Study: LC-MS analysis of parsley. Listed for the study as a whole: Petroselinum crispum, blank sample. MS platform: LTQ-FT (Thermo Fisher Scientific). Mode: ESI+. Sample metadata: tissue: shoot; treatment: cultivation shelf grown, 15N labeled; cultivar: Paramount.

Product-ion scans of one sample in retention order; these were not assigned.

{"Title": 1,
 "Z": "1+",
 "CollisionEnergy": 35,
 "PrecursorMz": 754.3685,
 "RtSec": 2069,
 "mass_to_charge": [215.9209,295.9269,410.9814,441.2230,617.4154,623.6422,624.4630,648.2611,660.5341,666.2222,719.0231,722.6729,729.3653,731.8157],
 "rel": [14.78,14.65,14.43,12.76,21.14,32.89,33.91,40.65,23.65,36.35,100.00,19.65,33.62,17.32]}

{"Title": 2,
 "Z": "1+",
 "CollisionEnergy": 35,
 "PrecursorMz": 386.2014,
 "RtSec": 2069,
 "mass_to_charge": [114.9874,206.9452,236.8252,258.0791,258.8933,294.8843,368.6861],
 "rel": [8.81,6.48,23.54,4.14,37.06,100.00,52.69]}

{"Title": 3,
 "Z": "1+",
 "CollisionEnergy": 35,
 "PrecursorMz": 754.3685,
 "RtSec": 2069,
 "mass_to_charge": [536.8523,557.5529,563.7726,580.9944,650.4288,660.2850,669.5568,693.1402,707.3730,710.8671,718.1746,737.4404,743.5767,745.7654],
 "rel": [43.73,48.75,52.64,37.11,63.82,42.80,36.13,64.60,100.00,38.23,42.46,34.59,44.70,45.24]}

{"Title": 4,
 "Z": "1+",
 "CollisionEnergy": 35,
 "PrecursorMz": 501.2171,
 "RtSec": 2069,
 "mass_to_charge": [325.0963,335.2846,337.1301,339.0646,396.7296,465.2996,483.2498],
 "rel": [4.21,13.73,45.68,7.07,11.87,14.71,100.00]}

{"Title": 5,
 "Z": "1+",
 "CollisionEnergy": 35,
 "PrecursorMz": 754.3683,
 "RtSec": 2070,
 "mass_to_charge": [536.4370,560.9692,574.3033,591.1005,620.3510,644.1176,668.4832,677.2478,691.5544,695.5405,699.9509,704.4831,714.1098,741.9984],
 "rel": [37.18,34.40,35.96,16.26,16.78,48.95,16.85,29.30,21.46,67.24,95.02,18.93,32.50,100.00]}

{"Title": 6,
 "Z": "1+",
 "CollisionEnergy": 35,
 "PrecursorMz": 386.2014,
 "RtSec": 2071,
 "mass_to_charge": [115.0028,206.8312,236.9096,258.0645,258.7869,294.8976,367.8878,368.7316],
 "rel": [7.87,10.06,23.43,5.64,28.86,100.00,6.23,43.38]}

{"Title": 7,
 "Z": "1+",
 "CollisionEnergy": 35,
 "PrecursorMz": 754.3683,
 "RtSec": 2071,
 "mass_to_charge": [399.4745,451.2617,552.9030,570.5480,593.3411,603.0400,607.4176,618.1929,624.3600,695.8783,719.4193,725.9644,737.6712,742.9420],
 "rel": [10.75,13.89,11.17,100.00,12.50,15.84,20.18,27.44,20.53,11.76,22.03,14.06,33.84,16.65]}

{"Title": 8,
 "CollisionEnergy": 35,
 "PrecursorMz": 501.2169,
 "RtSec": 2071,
 "mass_to_charge": [335.2628,337.2283,339.1996,465.3040,483.1958],
 "rel": [17.24,46.66,7.48,19.24,100.00]}

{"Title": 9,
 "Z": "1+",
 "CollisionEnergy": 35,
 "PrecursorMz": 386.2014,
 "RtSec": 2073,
 "mass_to_charge": [114.9587,162.9913,206.8855,236.9990,257.9912,258.8108,294.8734,367.6732,368.7534],
 "rel": [8.75,4.61,10.47,22.80,4.46,32.96,100.00,8.86,51.32]}

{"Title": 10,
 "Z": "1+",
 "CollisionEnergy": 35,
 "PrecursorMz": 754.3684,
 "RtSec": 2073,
 "mass_to_charge": [254.9475,378.4242,529.4293,555.4909,605.4258,621.3002,633.7671,637.2501,638.5466,639.6532,709.5980,710.5630,718.4410,732.8648],
 "rel": [19.40,17.35,21.44,19.82,21.01,17.52,18.68,23.00,25.66,49.00,30.22,100.00,31.52,34.64]}

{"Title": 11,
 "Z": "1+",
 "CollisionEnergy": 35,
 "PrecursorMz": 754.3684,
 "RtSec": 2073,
 "mass_to_charge": [433.3947,455.1017,495.5469,602.9504,605.5272,639.6423,640.5937,683.8267,684.7842,710.5285,711.1548,719.5090,737.3629,746.4055],
 "rel": [29.47,27.27,26.37,39.11,18.19,88.33,23.24,84.13,33.45,23.54,18.53,20.25,46.02,100.00]}

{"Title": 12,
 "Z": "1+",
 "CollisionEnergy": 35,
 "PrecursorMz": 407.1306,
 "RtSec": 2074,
 "mass_to_charge": [245.0584,275.2000,289.2240,301.2130,302.2315,303.3445,361.1795,362.2265,363.3501,371.0628,388.3042,389.2109,397.7515,398.4104],
 "rel": [16.93,100.00,12.02,10.69,9.57,12.17,13.01,48.14,24.73,20.47,19.32,78.08,14.32,11.51]}

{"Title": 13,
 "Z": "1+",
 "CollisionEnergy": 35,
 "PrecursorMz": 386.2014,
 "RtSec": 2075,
 "mass_to_charge": [115.0054,162.9043,206.8936,236.7931,258.2256,258.8950,294.8988,367.3055,368.1588,368.7933],
 "rel": [7.17,5.04,7.31,25.02,13.78,23.96,100.00,5.09,19.18,45.29]}

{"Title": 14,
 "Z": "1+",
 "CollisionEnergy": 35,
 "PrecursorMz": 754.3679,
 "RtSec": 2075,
 "mass_to_charge": [535.5593,568.7361,592.9532,603.0651,621.4719,622.2568,639.3793,640.4488,658.8306,667.7140,673.8660,675.2308,736.2000,745.6424],
 "rel": [18.82,36.57,49.24,22.96,94.24,32.71,100.00,21.19,29.59,20.20,50.00,20.74,56.93,89.79]}

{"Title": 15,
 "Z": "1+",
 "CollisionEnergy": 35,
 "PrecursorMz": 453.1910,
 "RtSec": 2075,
 "mass_to_charge": [161.0035,179.0692,255.0783,273.0633,290.9814,435.0976],
 "rel": [10.16,10.66,12.90,100.00,7.60,11.49]}

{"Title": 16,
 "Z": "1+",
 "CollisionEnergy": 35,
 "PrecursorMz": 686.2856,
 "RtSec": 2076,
 "mass_to_charge": [577.1186,597.6472,605.5060,606.3376,608.8645,647.8005,666.0440,667.6857,668.3464,669.1166,670.0240,672.4773,674.6412,677.0004],
 "rel": [12.29,30.83,19.69,14.90,12.50,14.51,14.78,44.24,14.97,17.03,18.25,21.06,16.39,100.00]}

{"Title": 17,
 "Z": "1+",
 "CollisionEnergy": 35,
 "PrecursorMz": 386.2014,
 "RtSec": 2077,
 "mass_to_charge": [114.9615,133.0206,162.9654,223.1968,236.2863,236.9076,240.7654,258.0805,258.8111,294.2273,294.9343,340.3302,367.0890,367.8867],
 "rel": [13.81,5.62,4.23,4.77,5.47,21.72,4.49,9.30,34.23,13.55,100.00,4.27,4.97,6.42]}

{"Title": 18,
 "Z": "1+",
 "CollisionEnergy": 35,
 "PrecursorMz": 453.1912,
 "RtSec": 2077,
 "mass_to_charge": [160.9859,179.0683,255.2076,273.0819,291.0819,435.2140],
 "rel": [8.28,10.43,11.08,100.00,5.72,10.53]}

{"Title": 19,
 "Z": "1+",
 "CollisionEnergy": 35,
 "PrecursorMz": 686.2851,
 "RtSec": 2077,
 "mass_to_charge": [382.3417,429.7077,554.2130,555.4001,556.2703,623.9379,624.8795,637.7790,654.1541,656.7806,662.9916,668.0547,672.3347,676.8315],
 "rel": [18.05,23.34,45.80,18.59,30.15,23.79,29.00,34.86,44.07,20.89,50.34,100.00,40.48,97.02]}

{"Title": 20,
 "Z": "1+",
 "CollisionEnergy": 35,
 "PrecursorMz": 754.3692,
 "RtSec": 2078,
 "mass_to_charge": [565.9662,573.5403,602.5083,621.4434,622.3222,638.7308,639.5607,690.1306,710.4299,723.9866,735.4476,736.5544,744.9419,745.5420],
 "rel": [22.83,25.81,100.00,38.48,22.36,34.57,94.87,19.47,26.17,20.00,24.28,23.14,46.36,56.20]}

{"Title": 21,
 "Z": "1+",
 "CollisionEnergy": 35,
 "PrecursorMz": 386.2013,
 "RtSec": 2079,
 "mass_to_charge": [114.8610,132.9581,224.1022,236.7586,253.9531,258.0348,258.7735,267.8484,294.9671,340.2428,367.2132],
 "rel": [8.63,6.02,5.86,23.54,5.45,8.95,33.28,5.96,100.00,11.40,8.94]}

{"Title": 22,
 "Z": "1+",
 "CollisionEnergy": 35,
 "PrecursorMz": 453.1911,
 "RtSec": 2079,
 "mass_to_charge": [161.0658,179.0952,255.1435,273.0460,291.1067,435.1094],
 "rel": [7.51,9.85,11.26,100.00,4.38,12.08]}

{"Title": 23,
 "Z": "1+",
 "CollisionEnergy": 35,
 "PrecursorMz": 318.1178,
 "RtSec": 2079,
 "mass_to_charge": [139.0343,155.9857,180.0934,252.0703,276.9532,299.1604,300.2599,300.9776,308.7320],
 "rel": [100.00,21.78,6.94,6.25,4.16,11.38,51.66,36.87,7.07]}

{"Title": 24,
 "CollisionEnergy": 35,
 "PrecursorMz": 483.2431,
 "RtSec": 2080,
 "mass_to_charge": [321.3404,335.2211,349.2143,375.2867,437.2552,439.2827,447.3144,465.2764],
 "rel": [4.52,26.20,6.60,5.59,4.43,9.88,9.29,100.00]}

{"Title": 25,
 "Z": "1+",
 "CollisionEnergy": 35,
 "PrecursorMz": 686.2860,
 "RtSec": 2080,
 "mass_to_charge": [228.0642,362.3667,363.1673,524.2169,594.9029,632.8453,635.8578,646.2393,662.9030,667.6940,668.5784,672.3587,674.6958,677.0822],
 "rel": [9.92,26.44,15.84,9.53,30.71,13.65,15.69,12.23,26.54,46.26,73.54,9.39,12.96,100.00]}

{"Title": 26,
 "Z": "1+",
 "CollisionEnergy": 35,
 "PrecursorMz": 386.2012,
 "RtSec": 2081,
 "mass_to_charge": [115.0167,192.8325,222.8994,224.1149,236.8479,254.0656,258.7861,277.1152,294.9125,340.1769,368.1321,368.8116,377.3620],
 "rel": [9.20,4.76,7.12,14.95,23.69,4.61,37.28,4.35,100.00,16.56,32.01,41.21,6.00]}

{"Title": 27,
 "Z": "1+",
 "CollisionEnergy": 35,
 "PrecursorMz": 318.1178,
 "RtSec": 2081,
 "mass_to_charge": [139.0226,156.1031,180.1537,301.0392,308.7565],
 "rel": [100.00,12.74,12.43,14.69,6.49]}

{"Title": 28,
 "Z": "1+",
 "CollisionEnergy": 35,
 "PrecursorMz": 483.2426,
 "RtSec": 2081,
 "mass_to_charge": [147.0110,321.1364,323.0376,335.2789,337.3456,349.1487,375.1272,421.3762,437.4295,439.3178,447.2192,465.2469,473.9706],
 "rel": [7.46,7.99,7.12,24.04,4.88,7.72,4.36,4.67,4.35,17.15,16.42,100.00,6.60]}

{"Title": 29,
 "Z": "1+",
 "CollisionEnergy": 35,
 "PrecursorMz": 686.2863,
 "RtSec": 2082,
 "mass_to_charge": [362.2258,523.7567,578.3972,610.2346,638.0529,640.8087,648.7734,655.6335,663.1652,667.6809,668.4062,671.8346,672.4879,677.2426],
 "rel": [47.41,43.87,25.73,21.74,49.76,39.65,22.16,25.85,47.09,93.07,100.00,36.50,38.99,55.22]}

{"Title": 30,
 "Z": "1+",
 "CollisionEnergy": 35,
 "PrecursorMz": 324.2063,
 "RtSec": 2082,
 "mass_to_charge": [268.1839,269.1820,281.2605,307.0411],
 "rel": [100.00,17.13,4.27,22.33]}

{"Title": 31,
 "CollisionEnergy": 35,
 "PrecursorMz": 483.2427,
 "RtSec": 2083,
 "mass_to_charge": [308.6808,321.1478,323.1198,335.2554,337.2177,349.2360,439.2279,447.3602,465.2845],
 "rel": [11.18,9.22,4.50,27.51,5.26,5.81,10.63,16.35,100.00]}

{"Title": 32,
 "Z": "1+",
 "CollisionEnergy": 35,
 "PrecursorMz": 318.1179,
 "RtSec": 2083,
 "mass_to_charge": [138.9915,156.0712,180.0622,299.2591,300.1579,300.7741,309.2653],
 "rel": [100.00,27.51,12.02,12.31,40.87,45.12,4.87]}

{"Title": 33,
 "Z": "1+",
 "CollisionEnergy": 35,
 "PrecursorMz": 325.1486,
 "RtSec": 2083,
 "mass_to_charge": [268.1567,269.1960,307.0500],
 "rel": [100.00,20.95,22.28]}

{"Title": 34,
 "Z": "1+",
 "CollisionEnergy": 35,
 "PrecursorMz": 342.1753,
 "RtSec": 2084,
 "mass_to_charge": [116.9613,135.0555,163.0566,178.9821,180.0222,297.2324,314.3583,323.3138],
 "rel": [20.03,5.43,100.00,53.27,50.24,13.87,49.34,30.79]}

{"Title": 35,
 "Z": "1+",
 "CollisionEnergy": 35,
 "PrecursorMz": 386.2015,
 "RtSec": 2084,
 "mass_to_charge": [163.0807,193.0132,206.7847,222.9426,224.1035,236.7625,258.0431,258.8994,294.1542,295.0663,314.3542,340.2514,368.1358,368.9783],
 "rel": [8.92,13.33,13.96,10.62,27.95,32.96,8.99,42.68,22.40,100.00,12.67,40.33,82.57,66.06]}

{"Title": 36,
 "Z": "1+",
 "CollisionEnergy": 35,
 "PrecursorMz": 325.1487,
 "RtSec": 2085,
 "mass_to_charge": [268.1630,269.1870,307.0705],
 "rel": [100.00,22.79,20.81]}

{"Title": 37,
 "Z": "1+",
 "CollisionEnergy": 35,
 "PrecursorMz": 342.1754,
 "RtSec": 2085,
 "mass_to_charge": [117.0662,162.9244,179.0288,180.0818,297.2535,323.2135,323.8628],
 "rel": [12.45,100.00,54.79,35.40,11.07,20.28,10.16]}

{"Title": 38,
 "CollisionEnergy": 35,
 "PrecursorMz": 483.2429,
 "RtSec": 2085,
 "mass_to_charge": [321.2106,323.2540,335.2305,349.2392,393.1943,437.1499,439.2408,447.2423,465.2386],
 "rel": [4.38,7.40,19.23,12.17,4.40,5.07,12.59,11.26,100.00]}

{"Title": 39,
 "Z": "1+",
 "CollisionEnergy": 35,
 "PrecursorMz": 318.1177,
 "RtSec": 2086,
 "mass_to_charge": [138.9278,156.0572,180.0938,195.9444,272.0217,277.0298,300.2949,301.1097,306.8700],
 "rel": [100.00,24.04,6.35,5.00,7.95,9.09,90.97,24.83,4.82]}

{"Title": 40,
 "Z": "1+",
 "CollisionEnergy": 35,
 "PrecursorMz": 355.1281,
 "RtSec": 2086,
 "mass_to_charge": [251.1254,269.0534,339.2989],
 "rel": [24.44,100.00,7.24]}

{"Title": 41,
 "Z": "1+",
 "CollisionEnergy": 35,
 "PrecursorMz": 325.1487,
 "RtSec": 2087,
 "mass_to_charge": [268.1764,269.2075,307.0016],
 "rel": [100.00,20.30,18.97]}

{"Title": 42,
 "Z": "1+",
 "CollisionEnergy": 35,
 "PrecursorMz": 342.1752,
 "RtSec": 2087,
 "mass_to_charge": [117.0530,162.9366,178.9823,180.0103,297.2590,322.3751],
 "rel": [11.75,100.00,52.00,33.62,8.57,4.05]}

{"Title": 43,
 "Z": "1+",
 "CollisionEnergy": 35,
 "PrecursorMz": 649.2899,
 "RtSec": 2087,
 "mass_to_charge": [469.2254,473.2236,487.3741,543.2356,575.4755,579.7443,587.6877,595.2717,601.3285,617.3830,619.7691,631.2631,632.3631,639.7436],
 "rel": [23.38,23.34,50.83,27.25,38.01,38.72,31.13,31.30,27.10,21.62,62.50,100.00,24.60,30.52]}

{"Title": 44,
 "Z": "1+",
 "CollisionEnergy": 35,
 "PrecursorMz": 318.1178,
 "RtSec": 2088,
 "mass_to_charge": [139.0274,156.0625,180.0572,195.2270,214.1000,245.9607,252.1130,257.1729,274.2469,276.9278,294.9320,307.0714,308.8710],
 "rel": [100.00,38.57,11.23,4.70,5.88,5.42,9.03,4.16,4.03,4.49,5.83,4.07,5.20]}

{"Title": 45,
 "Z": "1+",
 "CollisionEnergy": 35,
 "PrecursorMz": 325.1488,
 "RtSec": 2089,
 "mass_to_charge": [268.1948,269.2102,307.0492],
 "rel": [100.00,19.75,17.30]}

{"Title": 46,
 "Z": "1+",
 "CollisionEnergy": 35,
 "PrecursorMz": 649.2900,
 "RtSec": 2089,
 "mass_to_charge": [473.4451,486.7129,487.3386,540.7191,543.2014,550.3282,561.6893,586.5178,594.4942,616.9675,626.0803,630.4202,631.4291,640.0493],
 "rel": [44.97,43.41,100.00,53.03,49.63,29.25,56.93,35.62,93.12,41.02,31.54,52.69,74.80,71.39]}

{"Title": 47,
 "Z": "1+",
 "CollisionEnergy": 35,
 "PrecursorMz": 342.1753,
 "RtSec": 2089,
 "mass_to_charge": [117.0898,162.8804,178.9998,180.0585,297.2184],
 "rel": [13.93,100.00,36.45,23.99,5.65]}

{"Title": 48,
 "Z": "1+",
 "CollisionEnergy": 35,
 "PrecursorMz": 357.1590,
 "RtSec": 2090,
 "mass_to_charge": [251.2424,269.0922,339.1866],
 "rel": [23.79,100.00,7.98]}

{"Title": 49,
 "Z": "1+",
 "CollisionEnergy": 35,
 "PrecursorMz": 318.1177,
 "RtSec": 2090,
 "mass_to_charge": [138.9401,155.9875,180.1175,258.2191,259.7714,272.2682,273.1606,274.1223,277.1500,290.1198],
 "rel": [100.00,26.00,5.89,4.21,5.01,5.72,5.60,4.15,4.19,6.60]}

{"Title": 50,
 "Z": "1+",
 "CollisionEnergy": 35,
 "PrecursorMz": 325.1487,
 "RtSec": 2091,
 "mass_to_charge": [268.2139,269.2166,307.0376],
 "rel": [100.00,20.24,14.82]}

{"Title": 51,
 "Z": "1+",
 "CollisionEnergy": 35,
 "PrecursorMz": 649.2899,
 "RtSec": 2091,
 "mass_to_charge": [456.2175,473.0662,487.2117,498.2798,543.0951,549.4183,600.8952,605.2907,615.5765,620.4247,623.2898,631.4399,634.5050,639.3878],
 "rel": [39.99,34.94,99.66,24.30,54.20,44.97,28.22,22.64,36.06,69.04,26.95,100.00,22.79,40.04]}

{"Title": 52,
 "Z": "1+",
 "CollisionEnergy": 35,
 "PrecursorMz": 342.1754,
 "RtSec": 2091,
 "mass_to_charge": [117.0568,127.1275,162.8675,178.9852,179.9909,297.2882,314.3717],
 "rel": [16.49,4.64,100.00,38.48,25.29,4.19,19.81]}

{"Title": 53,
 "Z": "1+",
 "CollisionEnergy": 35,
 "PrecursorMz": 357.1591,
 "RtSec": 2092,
 "mass_to_charge": [251.1741,269.0690,339.1943],
 "rel": [26.73,100.00,6.48]}

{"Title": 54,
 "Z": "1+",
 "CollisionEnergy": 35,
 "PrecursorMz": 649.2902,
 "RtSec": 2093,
 "mass_to_charge": [362.9528,455.3275,456.3107,487.1381,509.0278,511.3322,543.1823,556.7781,575.5850,602.7175,605.1834,628.7484,630.6880,631.3777],
 "rel": [15.26,23.05,22.49,57.08,14.22,19.24,24.66,14.88,35.67,17.92,35.62,20.57,55.42,100.00]}

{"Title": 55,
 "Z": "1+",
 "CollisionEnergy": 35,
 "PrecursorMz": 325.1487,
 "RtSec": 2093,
 "mass_to_charge": [268.1612,269.1624,281.2469,307.0583],
 "rel": [100.00,20.24,4.80,13.40]}

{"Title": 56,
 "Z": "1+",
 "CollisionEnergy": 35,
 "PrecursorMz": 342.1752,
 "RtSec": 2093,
 "mass_to_charge": [117.0554,162.9500,179.0593,180.0856,324.7127],
 "rel": [11.27,69.19,29.81,13.04,100.00]}

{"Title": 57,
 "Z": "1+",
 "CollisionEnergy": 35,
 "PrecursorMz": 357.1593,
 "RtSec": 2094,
 "mass_to_charge": [251.1713,269.0577,339.2307],
 "rel": [25.51,100.00,6.95]}

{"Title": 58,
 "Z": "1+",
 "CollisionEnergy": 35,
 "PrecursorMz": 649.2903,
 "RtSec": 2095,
 "mass_to_charge": [349.1852,473.3735,487.3517,527.1793,542.9573,556.4451,575.6586,589.6678,595.4898,605.2994,610.6362,613.8188,631.0389,636.7122],
 "rel": [20.62,34.42,46.75,20.40,44.34,33.59,56.59,24.08,27.32,24.52,27.78,54.74,100.00,39.70]}

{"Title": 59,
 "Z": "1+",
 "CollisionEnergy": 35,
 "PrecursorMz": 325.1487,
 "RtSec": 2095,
 "mass_to_charge": [268.1626,269.1535,281.2619,289.0765,307.0979],
 "rel": [100.00,23.50,5.03,4.41,16.94]}

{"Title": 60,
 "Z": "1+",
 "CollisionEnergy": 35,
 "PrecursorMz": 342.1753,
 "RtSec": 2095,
 "mass_to_charge": [116.9736,163.0254,178.9882,180.0582,323.2274,323.8989,324.7228],
 "rel": [9.50,58.79,17.80,9.42,8.36,7.64,100.00]}
